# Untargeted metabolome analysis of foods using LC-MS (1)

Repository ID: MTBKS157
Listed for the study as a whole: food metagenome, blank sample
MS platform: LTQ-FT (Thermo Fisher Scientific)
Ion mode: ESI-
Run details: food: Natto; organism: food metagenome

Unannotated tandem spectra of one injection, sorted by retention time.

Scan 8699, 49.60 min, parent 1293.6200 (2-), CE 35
1189.4985 <1.00>;
967.5571 <0.82>;
1275.6348 <0.72>;
925.5847 <0.38>;
1171.6055 <0.36>;
881.5938 <0.31>;
1043.4718 <0.29>;
1027.6095 <0.23>;
763.4808 <0.19>;
1147.6775 <0.18>;
949.3865 <0.17>;
1990.6625 <0.16>;
1251.6477 <0.15>;
835.5266 <0.15>;
1025.5803 <0.14>;
1274.8947 <0.13>;
719.5895 <0.13>;
605.4559 <0.10>;
749.5622 <0.10>;
631.5452 <0.09>;
1233.6575 <0.09>;
877.5526 <0.09>

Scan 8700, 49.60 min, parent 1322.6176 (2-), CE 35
1293.5631 <1.00>;
1351.5339 <0.79>;
1309.5182 <0.09>

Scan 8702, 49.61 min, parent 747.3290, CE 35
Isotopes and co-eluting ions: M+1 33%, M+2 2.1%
469.2684 <1.00>;
618.2876 <0.84>;
243.2010 <0.68>;
591.2862 <0.61>;
690.3536 <0.40>;
574.3887 <0.37>;
520.3190 <0.29>;
429.2729 <0.27>;
225.2159 <0.25>;
703.4205 <0.22>;
384.3325 <0.21>;
699.3522 <0.13>;
340.3302 <0.13>;
334.2532 <0.12>;
445.4460 <0.10>;
418.2618 <0.08>;
729.4038 <0.08>;
354.1887 <0.07>;
619.4408 <0.06>;
712.3676 <0.06>;
630.3050 <0.06>;
352.1708 <0.06>

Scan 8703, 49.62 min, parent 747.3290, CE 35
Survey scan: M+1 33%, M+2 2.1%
469.2924 <1.00>;
243.1368 <0.85>;
618.3839 <0.70>;
619.4615 <0.68>;
591.3449 <0.59>;
470.3291 <0.52>;
574.3199 <0.37>;
592.4520 <0.36>;
691.4858 <0.33>;
520.2820 <0.33>;
690.4161 <0.29>;
429.2421 <0.25>;
225.2092 <0.24>;
575.3574 <0.24>;
384.3106 <0.21>;
521.3506 <0.20>;
430.2795 <0.19>;
703.4836 <0.19>;
704.4013 <0.19>;
334.1946 <0.17>;
730.4099 <0.17>;
244.2271 <0.14>

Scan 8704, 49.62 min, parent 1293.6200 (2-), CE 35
1189.5303 <1.00>;
967.4607 <0.63>;
1275.4894 <0.58>;
1027.5709 <0.42>;
1043.5251 <0.35>;
925.5603 <0.31>;
881.4541 <0.26>;
949.4584 <0.19>;
1171.4675 <0.18>;
1025.5236 <0.18>;
763.4299 <0.18>;
1147.5830 <0.15>;
1251.6447 <0.15>;
1233.4753 <0.14>;
719.5704 <0.13>;
767.5569 <0.11>;
673.4331 <0.10>;
749.4434 <0.10>;
835.3784 <0.08>;
631.5684 <0.08>;
809.6102 <0.07>;
899.5914 <0.07>

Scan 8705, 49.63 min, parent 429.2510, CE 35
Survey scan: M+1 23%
298.1813 <1.00>;
130.0683 <0.46>;
385.4133 <0.42>;
256.2773 <0.25>;
198.1553 <0.22>;
202.1639 <0.20>;
281.1906 <0.19>;
208.1054 <0.07>;
254.2266 <0.06>;
300.2164 <0.06>;
316.2499 <0.06>;
237.1744 <0.03>;
384.4584 <0.03>

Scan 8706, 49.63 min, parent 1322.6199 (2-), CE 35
1293.5549 <1.00>;
1351.4795 <0.88>;
1309.6177 <0.10>

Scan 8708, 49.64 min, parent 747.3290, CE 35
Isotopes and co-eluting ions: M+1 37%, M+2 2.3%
469.2653 <1.00>;
243.1454 <0.78>;
591.3139 <0.60>;
618.3589 <0.60>;
470.3267 <0.38>;
619.4334 <0.38>;
592.3729 <0.36>;
574.3164 <0.32>;
690.3373 <0.28>;
520.2797 <0.28>;
429.2743 <0.24>;
384.3575 <0.22>;
225.1370 <0.22>;
704.4727 <0.22>;
703.3754 <0.20>;
334.2719 <0.20>;
691.4385 <0.17>;
575.3958 <0.16>;
430.4229 <0.13>;
244.1743 <0.11>;
699.3105 <0.11>;
521.3134 <0.11>

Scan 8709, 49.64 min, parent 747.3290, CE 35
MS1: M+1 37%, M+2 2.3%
620.3965 <1.00>;
243.2263 <0.94>;
593.4014 <0.90>;
470.3149 <0.77>;
469.2476 <0.68>;
592.2928 <0.66>;
619.4115 <0.54>;
692.4284 <0.48>;
244.2449 <0.46>;
471.2609 <0.40>;
705.4220 <0.40>;
225.1427 <0.34>;
522.2298 <0.33>;
575.3555 <0.31>;
576.3918 <0.30>;
731.3777 <0.28>;
430.3149 <0.23>;
521.3077 <0.23>;
691.5273 <0.22>;
385.3909 <0.21>;
429.2621 <0.19>;
704.4332 <0.18>

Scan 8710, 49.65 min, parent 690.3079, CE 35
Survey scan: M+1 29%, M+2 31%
561.3072 <1.00>;
354.2017 <0.66>;
645.4847 <0.57>;
517.2563 <0.48>;
225.0432 <0.40>;
646.5226 <0.38>;
520.4000 <0.30>;
671.4275 <0.26>;
412.2648 <0.22>;
372.3126 <0.20>;
388.3535 <0.19>;
672.3968 <0.15>;
642.3522 <0.15>;
334.3185 <0.15>;
310.2372 <0.15>;
591.3919 <0.12>;
327.3242 <0.11>;
659.5657 <0.06>;
513.3363 <0.06>;
573.3554 <0.05>;
237.2081 <0.05>;
286.1877 <0.05>

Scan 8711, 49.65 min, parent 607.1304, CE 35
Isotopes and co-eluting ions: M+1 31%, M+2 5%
588.3280 <1.00>;
562.4896 <0.42>;
574.3336 <0.21>;
597.4888 <0.15>;
491.4075 <0.14>;
544.4141 <0.13>;
576.4536 <0.12>;
589.4863 <0.10>;
228.2401 <0.09>;
577.3985 <0.07>;
563.4247 <0.06>;
487.4841 <0.05>;
463.3183 <0.05>;
345.2567 <0.05>;
391.1899 <0.04>;
401.2794 <0.04>;
519.3495 <0.04>;
498.3743 <0.04>;
372.2245 <0.04>;
443.1412 <0.03>;
327.1830 <0.03>;
281.2742 <0.03>

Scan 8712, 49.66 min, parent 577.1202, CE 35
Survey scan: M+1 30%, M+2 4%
558.2967 <1.00>;
271.1093 <0.74>;
517.0907 <0.49>;
408.9857 <0.39>;
559.2628 <0.39>;
533.3222 <0.38>;
383.0975 <0.36>;
532.2893 <0.35>;
546.4488 <0.24>;
433.1942 <0.22>;
193.0555 <0.18>;
235.0807 <0.17>;
261.2280 <0.13>;
323.0475 <0.13>;
279.0091 <0.12>;
471.3017 <0.12>;
515.5170 <0.11>;
291.1249 <0.11>;
561.9457 <0.11>;
327.0967 <0.10>;
476.2245 <0.10>;
401.1169 <0.09>

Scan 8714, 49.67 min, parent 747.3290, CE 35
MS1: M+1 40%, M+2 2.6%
469.3254 <1.00>;
243.1076 <0.83>;
620.4322 <0.73>;
593.4285 <0.65>;
619.4671 <0.65>;
470.2452 <0.58>;
592.4250 <0.52>;
471.3313 <0.42>;
692.4696 <0.40>;
705.4013 <0.39>;
576.3907 <0.29>;
244.2405 <0.28>;
225.2134 <0.28>;
521.3157 <0.25>;
430.2709 <0.24>;
429.3063 <0.23>;
522.4118 <0.23>;
691.3701 <0.21>;
575.4197 <0.21>;
731.2963 <0.18>;
704.3931 <0.17>;
591.3080 <0.17>

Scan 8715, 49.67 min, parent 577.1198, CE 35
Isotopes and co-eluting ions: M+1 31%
271.0858 <1.00>;
558.3403 <0.97>;
516.9570 <0.91>;
409.0768 <0.58>;
383.0476 <0.51>;
559.3411 <0.42>;
193.0668 <0.36>;
533.3918 <0.33>;
532.3185 <0.30>;
401.1028 <0.24>;
546.4578 <0.23>;
261.1584 <0.21>;
433.2990 <0.20>;
471.3867 <0.19>;
515.4829 <0.17>;
234.9677 <0.17>;
291.0942 <0.14>;
341.0326 <0.13>;
447.3138 <0.13>;
542.0881 <0.12>;
567.8517 <0.11>;
215.0768 <0.10>

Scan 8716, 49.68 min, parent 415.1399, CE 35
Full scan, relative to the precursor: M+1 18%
295.1096 <1.00>;
267.1723 <0.03>

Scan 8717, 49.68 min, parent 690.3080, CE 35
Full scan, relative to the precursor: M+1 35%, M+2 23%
561.3231 <1.00>;
354.2285 <0.69>;
225.0238 <0.49>;
517.3899 <0.49>;
645.5986 <0.49>;
646.5799 <0.36>;
334.1990 <0.31>;
520.3734 <0.30>;
412.2493 <0.28>;
671.3002 <0.21>;
372.3535 <0.20>;
642.4318 <0.20>;
388.3162 <0.16>;
672.3752 <0.16>;
310.2255 <0.15>;
591.5202 <0.11>;
659.6030 <0.09>;
513.3302 <0.08>;
660.5666 <0.07>;
327.2258 <0.06>;
598.3959 <0.06>;
237.1671 <0.06>

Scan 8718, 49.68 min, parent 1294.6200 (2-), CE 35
1189.5582 <1.00>;
967.4623 <0.75>;
1275.5511 <0.70>;
1190.5648 <0.58>;
925.4706 <0.47>;
1276.6750 <0.33>;
1043.5521 <0.31>;
1027.6382 <0.29>;
881.4492 <0.29>;
1025.5070 <0.26>;
968.6049 <0.22>;
1044.5681 <0.20>;
1171.6318 <0.20>;
949.5380 <0.17>;
882.5289 <0.16>;
1235.6865 <0.15>;
1251.5262 <0.15>;
1026.6265 <0.14>;
1147.6035 <0.14>;
1028.5012 <0.13>;
835.4873 <0.13>;
749.4243 <0.12>

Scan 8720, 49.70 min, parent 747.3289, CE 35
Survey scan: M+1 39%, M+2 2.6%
619.3753 <1.00>;
470.3042 <1.00>;
243.1651 <0.85>;
592.3268 <0.81>;
469.3126 <0.62>;
620.3995 <0.47>;
691.3773 <0.46>;
575.4000 <0.33>;
704.4775 <0.33>;
225.2199 <0.32>;
244.1742 <0.31>;
521.3071 <0.31>;
618.3177 <0.29>;
593.2510 <0.29>;
591.3332 <0.25>;
430.3742 <0.24>;
429.2913 <0.21>;
385.3047 <0.19>;
692.3353 <0.18>;
576.3569 <0.17>;
384.3136 <0.16>;
471.2141 <0.15>

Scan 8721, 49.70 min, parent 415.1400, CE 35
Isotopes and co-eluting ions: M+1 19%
295.1122 <1.00>;
267.2326 <0.03>

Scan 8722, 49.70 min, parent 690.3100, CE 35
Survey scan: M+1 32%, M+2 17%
561.3904 <1.00>;
354.2296 <0.64>;
517.4242 <0.56>;
225.0071 <0.49>;
646.5085 <0.36>;
645.4962 <0.35>;
520.3373 <0.33>;
372.3714 <0.22>;
334.2371 <0.20>;
591.3416 <0.19>;
388.2479 <0.19>;
412.1782 <0.19>;
642.4084 <0.16>;
310.2769 <0.14>;
659.5482 <0.13>;
671.3546 <0.13>;
327.2990 <0.12>;
286.1505 <0.12>;
573.3336 <0.10>;
672.3548 <0.10>;
237.0659 <0.09>;
513.3695 <0.07>

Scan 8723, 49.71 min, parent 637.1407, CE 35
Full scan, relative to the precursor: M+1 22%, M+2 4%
278.2529 <1.00>;
619.4302 <0.54>;
620.3669 <0.42>;
457.4133 <0.32>;
594.3789 <0.23>;
593.5778 <0.18>;
607.5349 <0.18>;
400.4087 <0.14>;
475.4113 <0.13>;
508.5003 <0.12>;
485.2497 <0.11>;
534.1913 <0.11>;
294.1164 <0.11>;
339.0700 <0.10>;
292.2277 <0.10>;
488.5059 <0.10>;
532.0806 <0.10>;
319.2593 <0.09>;
412.5004 <0.09>;
505.5198 <0.09>;
491.6509 <0.09>;
297.2733 <0.09>

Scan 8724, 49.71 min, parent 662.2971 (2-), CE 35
617.3580 <1.00>;
644.3087 <0.96>;
639.3640 <0.85>;
618.5467 <0.84>;
641.2289 <0.83>;
632.3208 <0.53>;
643.3393 <0.31>;
560.5800 <0.25>;
653.0136 <0.22>;
631.3024 <0.22>;
557.1762 <0.17>;
614.0335 <0.15>;
531.2108 <0.15>;
449.2961 <0.14>;
574.2680 <0.12>;
582.5649 <0.12>;
632.9792 <0.12>;
600.4428 <0.11>;
645.3060 <0.11>;
626.4371 <0.11>;
461.6632 <0.09>;
604.9782 <0.08>

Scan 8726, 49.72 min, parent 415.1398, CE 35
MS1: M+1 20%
295.1304 <1.00>;
267.2305 <0.03>

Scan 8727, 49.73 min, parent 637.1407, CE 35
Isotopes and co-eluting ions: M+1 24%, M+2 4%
278.1745 <1.00>;
620.5426 <0.48>;
619.9136 <0.47>;
594.5184 <0.45>;
578.1229 <0.36>;
291.0887 <0.36>;
292.1507 <0.26>;
412.9081 <0.24>;
577.1800 <0.24>;
439.8925 <0.23>;
414.0032 <0.22>;
438.9304 <0.20>;
265.1698 <0.18>;
197.0666 <0.13>;
377.3965 <0.13>;
223.0897 <0.12>;
488.3835 <0.12>;
431.2717 <0.11>;
475.4083 <0.10>;
617.3598 <0.10>;
576.4059 <0.08>;
266.1258 <0.08>

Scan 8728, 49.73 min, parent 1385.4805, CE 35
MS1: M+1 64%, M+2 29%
1366.6367 <1.00>;
1367.6492 <0.35>;
1354.4962 <0.34>;
1349.6995 <0.18>;
1322.7695 <0.14>;
1348.8132 <0.11>;
1363.5553 <0.11>;
1350.4937 <0.09>;
1355.6272 <0.08>;
926.0725 <0.08>;
1324.5315 <0.07>;
1144.6149 <0.07>;
616.7946 <0.07>;
1339.0951 <0.07>;
1342.4559 <0.07>;
1098.4031 <0.06>;
1240.0117 <0.06>;
584.3179 <0.06>;
1340.7195 <0.05>;
987.3549 <0.05>;
1016.9277 <0.05>;
795.5609 <0.05>

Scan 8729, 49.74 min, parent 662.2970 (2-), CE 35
632.2282 <1.00>;
641.2108 <0.98>;
618.4243 <0.64>;
644.3117 <0.64>;
560.3011 <0.49>;
588.8177 <0.15>;
542.4578 <0.15>;
557.4113 <0.15>;
600.3796 <0.13>;
653.6653 <0.11>;
923.6824 <0.09>;
645.4174 <0.08>;
633.6663 <0.08>;
449.4344 <0.08>;
437.3106 <0.08>;
551.4081 <0.07>;
641.8924 <0.07>;
574.1511 <0.07>;
531.7718 <0.06>;
639.6761 <0.06>;
826.3145 <0.05>;
1210.7928 <0.05>

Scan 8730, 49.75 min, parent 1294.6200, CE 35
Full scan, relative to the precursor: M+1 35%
1189.5336 <1.00>;
1190.6019 <0.77>;
967.4985 <0.65>;
1275.5361 <0.59>;
1276.5741 <0.54>;
925.3949 <0.40>;
926.4263 <0.33>;
1043.4946 <0.29>;
1027.4958 <0.28>;
1171.7307 <0.27>;
968.6342 <0.27>;
881.5248 <0.25>;
1251.6519 <0.24>;
1028.4751 <0.21>;
1172.7592 <0.19>;
1252.6746 <0.18>;
1044.6572 <0.18>;
882.6798 <0.18>;
949.3851 <0.17>;
763.3743 <0.17>;
1025.5469 <0.15>;
767.5291 <0.15>

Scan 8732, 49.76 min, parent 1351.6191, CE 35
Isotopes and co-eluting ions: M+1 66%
1205.6628 <1.00>;
1309.6158 <0.74>;
1291.5129 <0.51>;
1247.6318 <0.40>;
1187.6315 <0.34>;
835.4772 <0.22>;
1043.5358 <0.17>;
1333.1394 <0.15>;
1333.7590 <0.13>;
1025.5813 <0.13>;
967.6013 <0.11>;
1189.5940 <0.09>;
991.3729 <0.08>;
1009.4392 <0.07>;
877.4773 <0.07>;
925.5519 <0.06>;
817.5015 <0.06>;
881.4630 <0.06>;
1246.9626 <0.06>;
673.5737 <0.05>;
1223.5226 <0.05>;
983.3885 <0.05>

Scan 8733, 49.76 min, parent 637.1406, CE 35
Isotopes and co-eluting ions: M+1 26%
278.2643 <1.00>;
594.4353 <0.45>;
619.4266 <0.38>;
620.4225 <0.16>;
475.4150 <0.11>;
488.5203 <0.11>;
457.4135 <0.10>;
377.3807 <0.10>;
593.4665 <0.09>;
576.4283 <0.07>;
607.3726 <0.06>;
575.3560 <0.06>;
413.1982 <0.05>;
608.4905 <0.05>;
382.4459 <0.05>;
505.2950 <0.04>;
550.6302 <0.04>;
233.2727 <0.04>;
431.3649 <0.04>;
260.1344 <0.04>;
387.3199 <0.04>;
439.3931 <0.03>

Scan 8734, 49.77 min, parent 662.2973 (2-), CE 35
639.3592 <1.00>;
618.5057 <0.63>;
617.4486 <0.47>;
644.3867 <0.42>;
641.3553 <0.35>;
632.4670 <0.28>;
643.4370 <0.27>;
631.3840 <0.27>;
560.4302 <0.25>;
561.3400 <0.09>;
600.4109 <0.07>;
513.2432 <0.07>;
609.4221 <0.07>;
574.3962 <0.06>;
602.3610 <0.06>;
557.2468 <0.05>;
989.3760 <0.05>;
641.9953 <0.04>;
601.7023 <0.04>;
645.4968 <0.04>;
575.2712 <0.04>;
608.4112 <0.03>

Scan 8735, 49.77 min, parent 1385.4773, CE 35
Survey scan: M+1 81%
1366.6615 <1.00>;
1367.5508 <0.25>;
1348.6924 <0.21>;
1271.8065 <0.18>;
1368.6360 <0.17>;
1331.0608 <0.15>;
1349.8491 <0.13>;
1354.2313 <0.13>;
1013.6765 <0.12>;
495.7652 <0.11>;
1340.6094 <0.11>;
1336.6631 <0.11>;
988.7030 <0.10>;
1132.2708 <0.10>;
1314.0878 <0.10>;
1054.1086 <0.09>;
1238.7043 <0.09>;
1355.6816 <0.09>;
808.2644 <0.08>;
1249.5399 <0.08>;
1196.5671 <0.08>;
1305.5546 <0.07>

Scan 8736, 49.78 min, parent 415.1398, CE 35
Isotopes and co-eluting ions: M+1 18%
295.1456 <1.00>;
296.1918 <0.12>

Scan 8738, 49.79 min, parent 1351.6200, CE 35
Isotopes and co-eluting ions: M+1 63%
1205.5690 <1.00>;
1309.6313 <0.74>;
1291.5569 <0.45>;
1187.4934 <0.38>;
1247.4730 <0.33>;
1333.5271 <0.28>;
1043.4788 <0.21>;
835.3925 <0.16>;
1025.3602 <0.13>;
1009.4696 <0.11>;
881.5292 <0.10>;
877.4026 <0.10>;
967.4940 <0.10>;
1189.4910 <0.09>;
991.5104 <0.09>;
949.4152 <0.07>;
817.4935 <0.06>;
925.5226 <0.05>;
673.4512 <0.05>;
1169.4517 <0.05>;
983.5361 <0.05>;
719.6313 <0.04>

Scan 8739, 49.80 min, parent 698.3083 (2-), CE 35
1351.5045 <1.00>;
680.3533 <0.52>;
653.4399 <0.34>;
654.3193 <0.33>;
624.3997 <0.30>;
398.3137 <0.24>;
668.3512 <0.23>;
675.3082 <0.23>;
1352.4397 <0.21>;
467.4938 <0.16>;
679.2805 <0.14>;
413.4529 <0.14>;
583.4481 <0.13>;
1291.6289 <0.11>;
387.2939 <0.10>;
566.7962 <0.10>;
538.6901 <0.10>;
633.3363 <0.10>;
240.9719 <0.10>;
645.2027 <0.09>;
582.3049 <0.09>;
354.2685 <0.09>

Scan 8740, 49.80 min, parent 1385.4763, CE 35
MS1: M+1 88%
1367.3680 <1.00>;
1363.0708 <0.76>;
1349.6490 <0.51>;
1355.9183 <0.45>;
1366.5146 <0.40>;
1175.1024 <0.38>;
691.5035 <0.31>;
1354.7411 <0.31>;
1099.5571 <0.30>;
1342.8922 <0.29>;
1209.9758 <0.26>;
1115.4681 <0.26>;
1323.2148 <0.26>;
1341.9585 <0.26>;
1297.3154 <0.25>;
811.4000 <0.25>;
1095.5671 <0.23>;
1166.8074 <0.22>;
1243.7164 <0.20>;
1235.3506 <0.18>;
952.6526 <0.18>;
1305.6313 <0.17>

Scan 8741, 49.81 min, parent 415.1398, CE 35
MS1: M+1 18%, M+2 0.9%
295.1551 <1.00>;
296.1366 <0.17>

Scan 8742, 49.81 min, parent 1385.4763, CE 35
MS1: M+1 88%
1367.8322 <1.00>;
1341.5448 <0.58>;
1363.5806 <0.50>;
1323.8378 <0.37>;
1353.0555 <0.30>;
1365.7203 <0.26>;
1060.7979 <0.25>;
1149.0730 <0.23>;
455.1177 <0.21>;
880.4895 <0.20>;
974.5547 <0.20>;
1256.8987 <0.18>;
1150.5797 <0.15>;
641.3772 <0.14>;
717.3617 <0.13>;
883.6294 <0.13>;
1253.6350 <0.13>;
1064.7126 <0.11>;
1370.4980 <0.10>;
1284.9430 <0.10>;
873.5648 <0.10>;
1142.3650 <0.09>

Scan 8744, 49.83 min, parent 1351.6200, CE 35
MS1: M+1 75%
1205.6248 <1.00>;
1309.6407 <0.62>;
1291.5366 <0.38>;
1247.5167 <0.37>;
1187.5916 <0.32>;
1333.5747 <0.28>;
1043.6682 <0.17>;
835.5702 <0.17>;
877.6038 <0.15>;
1025.4618 <0.15>;
1189.5408 <0.15>;
991.2870 <0.14>;
967.4692 <0.12>;
1009.5923 <0.12>;
817.4753 <0.11>;
673.3905 <0.07>;
925.5177 <0.05>;
881.5601 <0.05>;
749.5840 <0.04>;
1171.4509 <0.04>;
923.4973 <0.04>;
1223.5079 <0.04>

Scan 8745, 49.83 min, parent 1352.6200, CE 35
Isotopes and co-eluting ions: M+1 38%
1205.5486 <1.00>;
1309.5619 <0.73>;
1187.5320 <0.53>;
1291.5720 <0.46>;
1333.4492 <0.36>;
1247.5042 <0.33>;
1310.5676 <0.28>;
1206.5876 <0.25>;
835.4974 <0.21>;
991.3066 <0.19>;
1043.5593 <0.19>;
877.4329 <0.17>;
1025.5479 <0.17>;
881.4794 <0.16>;
967.4452 <0.15>;
1292.5880 <0.15>;
1188.6458 <0.13>;
1248.5752 <0.13>;
1189.6046 <0.12>;
817.4384 <0.10>;
1334.6202 <0.10>;
673.5045 <0.08>

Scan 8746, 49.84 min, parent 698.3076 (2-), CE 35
679.3901 <1.00>;
653.4849 <0.80>;
1351.5214 <0.80>;
635.2502 <0.35>;
675.2491 <0.32>;
582.6416 <0.29>;
354.3964 <0.26>;
654.3851 <0.26>;
398.2759 <0.21>;
667.4109 <0.19>;
427.5043 <0.19>;
455.5389 <0.18>;
581.7247 <0.17>;
223.2342 <0.17>;
357.1918 <0.16>;
399.2968 <0.16>;
467.5239 <0.16>;
661.3825 <0.15>;
323.2652 <0.14>;
645.5518 <0.13>;
578.3287 <0.12>;
640.2464 <0.11>

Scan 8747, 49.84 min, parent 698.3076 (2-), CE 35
1351.5138 <1.00>;
675.2175 <0.73>;
654.3734 <0.69>;
680.5588 <0.15>;
645.3503 <0.10>;
1291.5762 <0.08>;
675.8377 <0.07>;
689.2104 <0.06>;
1352.4918 <0.06>;
633.4230 <0.06>;
624.4478 <0.05>;
668.5024 <0.04>;
615.4605 <0.04>;
636.3801 <0.03>;
679.8005 <0.03>;
606.5064 <0.03>

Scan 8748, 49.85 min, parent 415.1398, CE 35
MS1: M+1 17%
295.1392 <1.00>;
296.1234 <0.19>

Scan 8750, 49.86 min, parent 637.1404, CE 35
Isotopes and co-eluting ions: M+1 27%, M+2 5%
576.9860 <1.00>;
438.9429 <0.78>;
291.1444 <0.68>;
412.9853 <0.55>;
223.0839 <0.34>;
265.0710 <0.30>;
431.1071 <0.21>;
394.9794 <0.17>;
197.0528 <0.17>;
309.1178 <0.16>;
247.0159 <0.15>;
237.1618 <0.12>;
371.0875 <0.11>;
353.0981 <0.10>;
368.9663 <0.10>;
334.9288 <0.10>;
618.3867 <0.09>;
379.1196 <0.09>;
532.8763 <0.09>;
205.0816 <0.08>;
232.1334 <0.05>;
263.1996 <0.04>

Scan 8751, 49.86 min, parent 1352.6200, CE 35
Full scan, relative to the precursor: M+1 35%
1205.5259 <1.00>;
1309.5844 <0.76>;
1187.5546 <0.56>;
1206.5175 <0.42>;
1333.4800 <0.40>;
1291.5791 <0.37>;
991.3459 <0.33>;
835.4325 <0.32>;
1247.4255 <0.29>;
1009.5120 <0.26>;
877.4474 <0.25>;
1310.6625 <0.25>;
1189.5476 <0.23>;
1043.6049 <0.19>;
1188.5099 <0.19>;
967.5172 <0.19>;
1025.4713 <0.18>;
817.4768 <0.13>;
1292.5845 <0.12>;
673.5324 <0.11>;
863.4564 <0.10>;
1248.5538 <0.09>

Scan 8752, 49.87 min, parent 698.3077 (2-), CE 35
654.4333 <1.00>;
680.3951 <0.99>;
653.4584 <0.91>;
679.3738 <0.71>;
675.3226 <0.55>;
1351.6461 <0.54>;
582.4094 <0.27>;
354.3001 <0.23>;
635.6812 <0.21>;
581.3969 <0.20>;
667.0400 <0.12>;
688.5386 <0.12>;
637.5154 <0.11>;
583.5762 <0.11>;
453.5776 <0.11>;
597.4002 <0.10>;
342.1281 <0.10>;
468.5521 <0.10>;
649.5612 <0.09>;
645.6938 <0.09>;
467.3646 <0.09>;
471.2980 <0.08>

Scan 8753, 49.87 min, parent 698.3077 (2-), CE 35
1351.5612 <1.00>;
675.3253 <0.71>;
654.4041 <0.59>;
645.2808 <0.11>;
1352.6747 <0.11>;
1291.5889 <0.08>;
680.4224 <0.07>;
624.3195 <0.03>

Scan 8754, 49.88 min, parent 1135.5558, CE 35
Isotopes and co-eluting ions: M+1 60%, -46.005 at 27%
1117.6162 <1.00>;
1116.8538 <0.58>;
1091.5371 <0.39>;
1073.4247 <0.25>;
1105.3854 <0.21>;
1118.4965 <0.13>;
1104.3557 <0.11>;
1113.5007 <0.10>;
775.3927 <0.10>;
1090.6715 <0.10>;
1098.1267 <0.10>;
973.3978 <0.09>;
768.5560 <0.08>;
1095.8630 <0.07>;
1112.5668 <0.06>;
1060.3154 <0.06>;
1097.4919 <0.06>;
1103.3767 <0.06>;
1057.8721 <0.06>;
1110.6311 <0.05>;
1053.3926 <0.05>;
703.2626 <0.05>

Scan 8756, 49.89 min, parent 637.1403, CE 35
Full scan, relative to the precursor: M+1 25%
576.9780 <1.00>;
438.9252 <0.78>;
291.0794 <0.69>;
413.0032 <0.59>;
265.0567 <0.43>;
223.0493 <0.37>;
309.0388 <0.21>;
196.9641 <0.18>;
395.1556 <0.17>;
247.0369 <0.16>;
431.1169 <0.15>;
368.9808 <0.13>;
237.0610 <0.12>;
205.0389 <0.11>;
353.1540 <0.10>;
335.0270 <0.10>;
532.9334 <0.09>;
379.0074 <0.08>;
618.3983 <0.08>;
619.4929 <0.07>;
371.2039 <0.07>;
263.1983 <0.05>

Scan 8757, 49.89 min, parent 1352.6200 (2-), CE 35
1205.5212 <1.00>;
1309.5090 <0.52>;
1187.4865 <0.44>;
1206.5297 <0.37>;
1333.5027 <0.34>;
1291.5352 <0.33>;
1310.6019 <0.31>;
1009.5122 <0.28>;
877.4889 <0.28>;
991.4518 <0.26>;
1188.5879 <0.23>;
967.5116 <0.22>;
1043.4886 <0.21>;
1292.6545 <0.21>;
1334.4714 <0.20>;
1189.6545 <0.18>;
835.5736 <0.18>;
1247.5884 <0.16>;
1248.5948 <0.15>;
1025.5725 <0.14>;
878.4548 <0.13>;
817.4354 <0.13>

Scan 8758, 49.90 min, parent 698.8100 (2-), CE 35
1351.5665 <1.00>;
675.2927 <0.83>;
654.3514 <0.61>;
1352.5486 <0.12>;
645.3351 <0.12>;
1291.5259 <0.11>;
624.3761 <0.05>;
615.4455 <0.05>;
1231.6146 <0.03>;
680.3943 <0.03>

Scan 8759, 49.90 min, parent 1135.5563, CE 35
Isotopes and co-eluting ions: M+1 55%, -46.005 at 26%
1117.6125 <1.00>;
1116.3350 <0.49>;
1091.5411 <0.29>;
1103.3658 <0.27>;
1116.9578 <0.21>;
1113.0862 <0.19>;
1090.3851 <0.16>;
973.3929 <0.13>;
776.1129 <0.12>;
1095.7064 <0.12>;
1056.5334 <0.10>;
984.4060 <0.09>;
1006.8768 <0.09>;
703.3441 <0.09>;
1067.9188 <0.09>;
1099.7953 <0.09>;
1120.1598 <0.09>;
798.4193 <0.08>;
817.1490 <0.08>;
1105.5620 <0.08>;
1020.4865 <0.08>;
586.5050 <0.08>

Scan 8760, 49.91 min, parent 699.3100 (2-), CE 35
675.4268 <1.00>;
1351.5187 <0.94>;
654.5010 <0.79>;
1352.5769 <0.50>;
645.4539 <0.13>;
1291.6376 <0.11>;
680.4158 <0.05>;
624.3940 <0.04>;
1292.6700 <0.03>;
681.4505 <0.03>;
615.5177 <0.03>

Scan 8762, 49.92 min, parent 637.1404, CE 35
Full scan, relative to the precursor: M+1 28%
577.0883 <1.00>;
438.9708 <0.69>;
291.0869 <0.68>;
413.0004 <0.56>;
223.1601 <0.40>;
265.0807 <0.34>;
431.1375 <0.23>;
197.1169 <0.22>;
247.0816 <0.21>;
308.9767 <0.21>;
395.0235 <0.19>;
353.0969 <0.15>;
618.3242 <0.13>;
205.0838 <0.13>;
576.4168 <0.12>;
368.9459 <0.11>;
237.0716 <0.10>;
371.1703 <0.10>;
619.3227 <0.10>;
335.0320 <0.08>;
379.2304 <0.07>;
533.0593 <0.06>

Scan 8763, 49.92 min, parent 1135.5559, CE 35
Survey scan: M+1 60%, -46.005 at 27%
1117.5758 <1.00>;
1116.4392 <0.53>;
1105.0475 <0.32>;
1091.6324 <0.30>;
1103.5847 <0.21>;
1112.8494 <0.19>;
1118.5878 <0.11>;
1090.4932 <0.11>;
1105.8130 <0.11>;
1100.6090 <0.09>;
1087.5525 <0.08>;
633.3372 <0.08>;
1019.6586 <0.08>;
822.7662 <0.08>;
1085.6093 <0.08>;
1067.4768 <0.07>;
973.4045 <0.07>;
989.1962 <0.07>;
955.3436 <0.06>;
539.2155 <0.06>;
963.8147 <0.06>;
1099.4843 <0.06>

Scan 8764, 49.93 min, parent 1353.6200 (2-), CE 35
1206.4402 <1.00>;
1310.6276 <0.58>;
1188.5635 <0.46>;
1334.6321 <0.45>;
1010.5254 <0.35>;
878.4716 <0.31>;
1248.4973 <0.28>;
1292.5955 <0.26>;
992.4471 <0.23>;
1190.5803 <0.22>;
1207.5137 <0.19>;
1044.4373 <0.19>;
968.5187 <0.18>;
877.4594 <0.17>;
1311.5770 <0.17>;
836.6042 <0.14>;
1189.5879 <0.14>;
1333.9187 <0.14>;
1026.4775 <0.13>;
1309.5989 <0.12>;
818.5189 <0.12>;
1009.6049 <0.11>

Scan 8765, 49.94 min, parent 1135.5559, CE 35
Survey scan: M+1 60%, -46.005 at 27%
1118.4409 <1.00>;
1117.7209 <0.21>;
1092.5215 <0.18>;
1119.1400 <0.11>;
1105.7054 <0.09>;
1045.9027 <0.09>;
1074.6416 <0.09>;
1104.9830 <0.08>;
1091.5686 <0.07>;
1100.5591 <0.07>;
1094.4962 <0.06>;
1059.1946 <0.06>;
1109.4814 <0.06>;
1114.2841 <0.06>;
1115.3253 <0.05>;
1106.6978 <0.05>;
912.0310 <0.04>;
977.4802 <0.04>;
716.0102 <0.04>;
1019.6523 <0.03>;
839.3306 <0.03>;
944.4850 <0.03>

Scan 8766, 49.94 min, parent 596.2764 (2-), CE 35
573.1926 <1.00>;
552.3380 <0.54>;
543.4041 <0.43>;
1147.6765 <0.43>;
577.3875 <0.18>;
578.4050 <0.17>;
586.6000 <0.14>;
551.4500 <0.12>;
467.4370 <0.10>;
451.3610 <0.08>;
1087.3633 <0.06>;
587.6968 <0.06>;
276.2301 <0.05>;
566.2938 <0.05>;
227.1014 <0.05>;
574.1642 <0.05>;
312.2758 <0.05>;
481.3389 <0.04>;
486.4753 <0.04>;
466.5499 <0.04>;
533.2198 <0.04>;
572.0908 <0.04>

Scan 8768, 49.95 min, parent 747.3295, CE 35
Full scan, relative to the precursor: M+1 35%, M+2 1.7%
469.2462 <1.00>;
618.3226 <0.95>;
591.3957 <0.94>;
243.1478 <0.82>;
574.4617 <0.42>;
690.4205 <0.41>;
429.3239 <0.27>;
225.0963 <0.25>;
703.4750 <0.23>;
384.2650 <0.23>;
520.4419 <0.22>;
729.4298 <0.19>;
334.1798 <0.19>;
354.2894 <0.15>;
712.4603 <0.14>;
728.4058 <0.13>;
699.4172 <0.12>;
445.2220 <0.12>;
352.2396 <0.11>;
340.2798 <0.11>;
425.2570 <0.11>;
598.4036 <0.10>

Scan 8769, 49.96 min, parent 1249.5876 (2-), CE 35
1147.5337 <1.00>;
1351.5613 <0.98>;
1105.5117 <0.21>;
1393.5350 <0.14>;
1231.6106 <0.13>;
1289.2952 <0.04>;
1352.6433 <0.04>;
1205.4738 <0.04>;
1148.5975 <0.03>

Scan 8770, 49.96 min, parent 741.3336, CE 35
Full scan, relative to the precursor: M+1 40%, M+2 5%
517.3293 <1.00>;
723.4269 <0.43>;
241.2112 <0.15>;
499.4002 <0.15>;
385.2133 <0.09>;
710.5220 <0.09>;
722.6320 <0.08>;
711.5885 <0.08>;
696.4492 <0.06>;
222.9950 <0.04>;
697.3802 <0.03>

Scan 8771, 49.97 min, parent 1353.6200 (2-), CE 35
1206.5619 <1.00>;
1334.5229 <0.49>;
1188.5526 <0.45>;
1310.1454 <0.35>;
878.4594 <0.33>;
1010.5458 <0.32>;
1310.7556 <0.28>;
1190.5898 <0.25>;
1248.4799 <0.25>;
992.4519 <0.24>;
1311.6011 <0.22>;
1205.6836 <0.21>;
1292.5737 <0.21>;
877.4604 <0.20>;
1044.5779 <0.19>;
1207.6350 <0.19>;
1189.5330 <0.17>;
1026.6605 <0.17>;
836.4830 <0.16>;
968.4972 <0.14>;
1009.6074 <0.13>;
882.5811 <0.12>

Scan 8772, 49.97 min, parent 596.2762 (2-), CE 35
573.2679 <1.00>;
1147.5319 <0.60>;
543.3063 <0.59>;
552.3311 <0.41>;
578.4240 <0.07>;
1087.6248 <0.07>;
577.3887 <0.05>;
551.3795 <0.04>;
467.3826 <0.03>

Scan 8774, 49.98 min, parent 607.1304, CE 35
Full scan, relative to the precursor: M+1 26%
588.3392 <1.00>;
574.3795 <0.37>;
562.5160 <0.35>;
571.4025 <0.24>;
589.2811 <0.21>;
563.4931 <0.17>;
491.2925 <0.14>;
576.3571 <0.13>;
597.8921 <0.10>;
507.3807 <0.09>;
214.0959 <0.08>;
530.4521 <0.07>;
597.2474 <0.07>;
509.2897 <0.07>;
577.2636 <0.06>;
463.3376 <0.06>;
327.1837 <0.05>;
556.2305 <0.05>;
544.7483 <0.05>;
560.2645 <0.05>;
549.3964 <0.05>;
545.5091 <0.05>
